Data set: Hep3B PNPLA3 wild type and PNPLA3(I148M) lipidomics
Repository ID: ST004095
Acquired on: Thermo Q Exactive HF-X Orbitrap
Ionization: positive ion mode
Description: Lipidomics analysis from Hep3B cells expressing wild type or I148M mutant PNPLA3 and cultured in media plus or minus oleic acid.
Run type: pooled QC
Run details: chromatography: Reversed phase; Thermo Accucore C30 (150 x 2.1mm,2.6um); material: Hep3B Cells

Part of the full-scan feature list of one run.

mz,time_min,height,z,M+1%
748.5840,15.89,1.4e6,1,39
775.6408,15.89,1.2e6,-,-
685.5158,15.89,8.7e5,1,62
605.5118,15.89,8.3e5,1,36
339.2891,15.89,7.9e5,-,-
1144.7702,15.89,6.2e5,1,67
341.3048,15.89,5.9e5,-,-
1154.8139,15.89,5.6e5,-,-
631.5268,15.91,1.6e6,1,52
626.5714,15.91,1.2e6,1,50
1178.8132,15.92,1.0e6,1,64
819.6531,15.92,8.4e5,-,-
716.6183,15.93,5.0e6,1,59
721.5739,15.93,2.4e6,1,58
839.6330,15.93,1.2e6,-,-
737.5475,15.93,1.1e6,1,46
824.6520,15.97,4.5e6,1,49
820.5102,15.97,7.5e5,-,-
838.6293,15.98,2.6e6,-,-
811.6597,15.98,1.8e6,1,26
845.6713,15.98,7.2e5,-,-
876.6455,16.01,8.1e5,-,-
787.5839,16.01,5.7e5,1,49
864.6457,16.03,1.7e6,1,58
839.6997,16.04,4.3e6,1,59
877.6441,16.04,8.3e5,1,60
806.6057,16.04,6.5e5,1,45
850.6683,16.10,3.3e6,1,49
593.5974,16.12,5.1e6,1,40
1339.8816,16.12,4.6e6,1,79
1356.9087,16.12,2.7e6,1,80
1361.8634,16.12,1.5e6,1,89
847.6281,16.12,1.1e6,-,-
672.5680,16.12,9.4e5,1,57
813.6119,16.12,6.3e5,-,-
616.6027,16.13,7.2e6,1,49
678.6501,16.13,2.3e6,1,45
615.5797,16.13,9.6e5,-,-
1444.3995,16.13,8.2e5,1,62
892.6783,16.14,3.1e6,-,-
